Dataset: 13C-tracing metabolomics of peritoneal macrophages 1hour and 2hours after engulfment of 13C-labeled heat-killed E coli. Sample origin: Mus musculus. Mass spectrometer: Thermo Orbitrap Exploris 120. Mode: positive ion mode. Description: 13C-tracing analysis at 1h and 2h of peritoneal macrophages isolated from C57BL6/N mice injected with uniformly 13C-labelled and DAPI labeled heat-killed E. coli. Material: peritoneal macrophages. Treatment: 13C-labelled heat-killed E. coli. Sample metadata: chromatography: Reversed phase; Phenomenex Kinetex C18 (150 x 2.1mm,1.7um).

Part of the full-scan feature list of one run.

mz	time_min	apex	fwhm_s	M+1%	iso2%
236.939	1.49	6.8e4	44	-	-
170.488	1.49	5.8e4	57	29	-
249.127	1.50	4.8e4	9	-	-
110.020	1.51	8.0e5	3	-	-
219.134	1.51	3.2e5	12	10	-
246.145	1.53	1.1e5	14	11	-
181.996	1.55	6.3e4	40	-	-
199.988	1.58	3.1e5	47	-	-
81.521	1.59	7.3e5	6	-	-
200.972	1.59	3.9e5	55	-	-
223.988	1.61	4.4e5	18	-	-
467.801	1.61	6.1e4	33	-	-
186.956	1.62	7.7e5	18	3	-
260.160	1.62	6.1e4	10	-	-
204.967	1.63	1.2e5	42	-	-
303.884	1.63	4.7e4	39	-	-
485.812	1.63	6.7e4	32	-	-
184.961	1.64	5.4e4	37	-	-
99.531	1.64	2.6e5	6	-	-
194.118	1.65	2.1e5	2	11	-
102.128	1.65	1.7e5	3	-	-
100.510	1.65	4.2e5	6	-	-
84.081	1.66	9.4e5	2	-	-
720.389	1.66	4.1e5	1	-	-
719.887	1.66	2.4e5	1	-	-
718.884	1.66	1.1e5	1	141	-
210.112	1.66	7.1e4	2	-	-
783.869	1.66	4.5e4	1	-	-
223.108	1.66	7.3e5	2	11	-
757.412	1.66	6.1e5	1	-	-
485.438	1.66	5.5e5	1	-	-
606.546	1.66	4.9e5	1	-	-
485.238	1.66	4.4e5	1	-	-
606.296	1.66	4.0e5	1	77	-
485.639	1.66	3.3e5	1	-	-
237.123	1.66	2.4e5	2	12	-
755.907	1.66	2.0e5	1	124	-
395.608	1.66	1.8e5	1	-	-
485.839	1.66	1.8e5	1	-	-
755.406	1.66	1.1e5	1	-	-
505.277	1.66	7.0e4	1	-	-
768.404	1.66	6.9e4	1	-	-
546.251	1.66	6.4e4	1	-	-
494.759	1.66	5.7e4	2	-	-
224.631	1.66	5.2e4	2	-	-
196.097	1.66	5.0e4	2	-	-
757.911	1.66	4.6e4	1	-	-
203.139	1.67	3.8e5	2	9	-
189.123	1.67	2.0e5	2	7	-
494.258	1.67	2.0e5	1	-	-
488.041	1.67	1.9e5	1	-	-
488.241	1.67	1.8e5	1	-	-
610.050	1.67	1.5e5	1	-	-
494.008	1.67	1.5e5	1	-	-
488.442	1.67	1.4e5	1	-	-
281.150	1.67	1.3e5	2	-	-
609.799	1.67	1.2e5	1	73	-
395.407	1.67	1.1e5	1	-	-
394.717	1.67	9.8e4	1	-	-
264.169	1.67	8.3e4	1	-	-
610.551	1.67	5.5e4	1	-	-
173.078	1.67	4.7e4	3	-	-
233.150	1.67	3.3e5	2	11	-
638.807	1.67	1.5e5	1	-	-
638.556	1.67	1.4e5	1	93	-
639.307	1.67	5.4e4	1	-	-
748.407	1.68	4.7e4	2	-	-
533.663	1.68	7.9e5	1	-	-
534.064	1.68	7.6e5	1	-	-
667.078	1.68	6.8e5	1	41	-
666.827	1.68	5.3e5	1	97	-
534.264	1.68	3.8e5	1	-	-
247.129	1.68	2.2e5	2	-	-
261.144	1.68	2.1e5	2	-	-
534.465	1.68	1.6e5	1	-	-
606.783	1.68	1.5e5	1	-	-
243.134	1.68	1.3e5	2	-	-
367.870	1.68	1.3e5	1	-	-
606.532	1.68	1.2e5	1	-	-
286.176	1.68	7.4e4	1	-	-
153.139	1.68	6.4e4	3	-	-
243.183	1.69	3.4e5	1	26	-
231.170	1.69	1.3e5	1	-	-
102.536	1.69	5.6e4	27	-	-
81.521	1.69	7.3e5	4	-	-
661.203	1.69	6.9e5	1	-	-
578.302	1.69	5.8e5	1	-	-
660.487	1.69	5.2e5	1	28	-
578.428	1.69	4.9e5	1	-	-
256.850	1.69	4.6e5	1	38	-
578.177	1.69	3.7e5	1	42	-
661.346	1.69	3.3e5	1	-	-
924.680	1.69	3.3e5	1	-	-
924.880	1.69	2.3e5	1	-	-
925.080	1.69	2.1e5	1	-	-
384.772	1.69	1.9e5	1	45	-
313.930	1.69	1.4e5	1	-	-
578.803	1.69	1.3e5	1	-	-
606.489	1.69	1.3e5	1	-	-
263.935	1.69	1.2e5	1	-	-
314.181	1.69	1.2e5	1	-	-
642.336	1.69	1.2e5	1	-	-
679.210	1.69	1.2e5	1	-	-
418.238	1.69	1.1e5	1	-	-
792.245	1.69	1.1e5	1	-	-
642.479	1.69	1.1e5	1	-	-
679.067	1.69	9.8e4	1	-	-
749.558	1.69	9.6e4	1	-	-
678.924	1.69	8.5e4	1	-	-
73.420	1.69	8.5e4	1	-	-
556.480	1.69	8.1e4	1	-	-
563.609	1.69	7.7e4	1	83	-
679.354	1.69	6.9e4	1	-	-
519.991	1.69	6.3e4	1	-	-
749.726	1.69	5.7e4	1	-	-
827.923	1.69	5.1e4	1	125	-
221.170	1.69	5.0e4	1	-	-
526.361	1.69	4.6e4	1	77	-
770.400	1.70	5.5e5	1	52	-
646.627	1.70	3.5e5	1	-	-
578.553	1.70	3.2e5	1	-	-
662.775	1.70	2.3e5	1	-	-
646.484	1.70	2.2e5	1	-	-
646.770	1.70	2.1e5	1	-	-
924.479	1.70	1.9e5	1	34	-
252.678	1.70	1.9e5	1	-	-
565.799	1.70	1.9e5	1	-	-
754.063	1.70	1.8e5	1	88	-
706.535	1.70	1.8e5	1	-	-
263.684	1.70	1.7e5	1	31	-
773.070	1.70	1.7e5	1	77	-
346.442	1.70	1.6e5	1	-	-
662.918	1.70	1.6e5	1	-	-
706.368	1.70	1.5e5	1	95	-
578.052	1.70	1.4e5	1	-	-
662.632	1.70	1.4e5	1	-	-
772.903	1.70	1.3e5	1	132	-
252.928	1.70	1.2e5	1	-	-
647.057	1.70	1.1e5	1	-	-
663.062	1.70	1.1e5	1	-	-
749.391	1.70	1.1e5	2	-	-
242.175	1.70	1.0e5	1	30	-
681.069	1.70	1.0e5	1	-	-
663.205	1.70	1.0e5	1	-	-
728.043	1.70	9.9e4	1	-	-
792.077	1.70	9.6e4	1	-	-
461.587	1.70	8.7e4	1	-	-
605.745	1.70	8.7e4	1	-	-
754.732	1.70	8.4e4	1	-	-
351.243	1.70	8.4e4	1	61	-
606.322	1.70	7.9e4	1	88	-
451.259	1.70	7.8e4	1	-	-
753.897	1.70	7.7e4	1	37	-
336.568	1.70	7.7e4	1	48	-
605.888	1.70	7.5e4	1	-	-
924.278	1.70	7.3e4	1	-	-
925.281	1.70	7.1e4	1	-	-
605.602	1.70	7.0e4	1	-	-
792.412	1.70	6.7e4	1	-	-
710.078	1.70	6.6e4	1	-	-
73.404	1.70	6.1e4	1	-	-
644.482	1.70	5.0e4	1	-	-
457.046	1.70	4.9e4	1	-	-
346.191	1.70	2.4e5	1	-	-
430.235	1.70	1.2e5	1	-	-
290.189	1.70	9.0e4	1	-	-
728.210	1.70	8.7e4	1	-	-
706.868	1.70	8.0e4	1	-	-
730.211	1.70	7.6e4	1	-	-
890.062	1.70	6.7e4	1	-	-
890.204	1.70	6.4e4	1	-	-
706.201	1.70	5.3e4	1	58	-
499.772	1.70	4.6e5	1	-	-
499.521	1.70	4.0e5	1	61	-
399.818	1.70	2.3e5	1	-	-
573.817	1.70	1.1e5	1	-	-
500.273	1.70	9.6e4	2	-	-
293.191	1.70	7.7e4	1	-	-
448.870	1.70	7.1e4	1	-	-
304.864	1.70	5.6e4	1	-	-
687.361	1.70	5.6e4	2	-	-
409.219	1.71	4.3e5	1	63	-
366.205	1.71	2.8e5	1	58	-
290.152	1.71	1.9e5	1	33	-
629.826	1.71	6.6e4	1	106	-
613.326	1.71	6.4e4	1	-	-
624.321	1.71	5.4e4	1	-	-
460.496	1.71	9.6e5	1	43	-
460.746	1.71	8.5e5	1	-	-
445.443	1.71	6.3e5	1	-	-
613.658	1.71	6.1e5	1	84	-
556.552	1.71	6.0e5	1	40	-
445.243	1.71	5.9e5	1	-	-
556.303	1.71	4.7e5	1	88	-
292.192	1.71	2.6e5	1	27	-
292.443	1.71	1.8e5	1	-	-
461.248	1.71	1.8e5	1	-	-
581.814	1.71	1.2e5	1	-	-
465.653	1.71	1.1e5	1	-	-
239.149	1.71	9.0e4	1	-	-
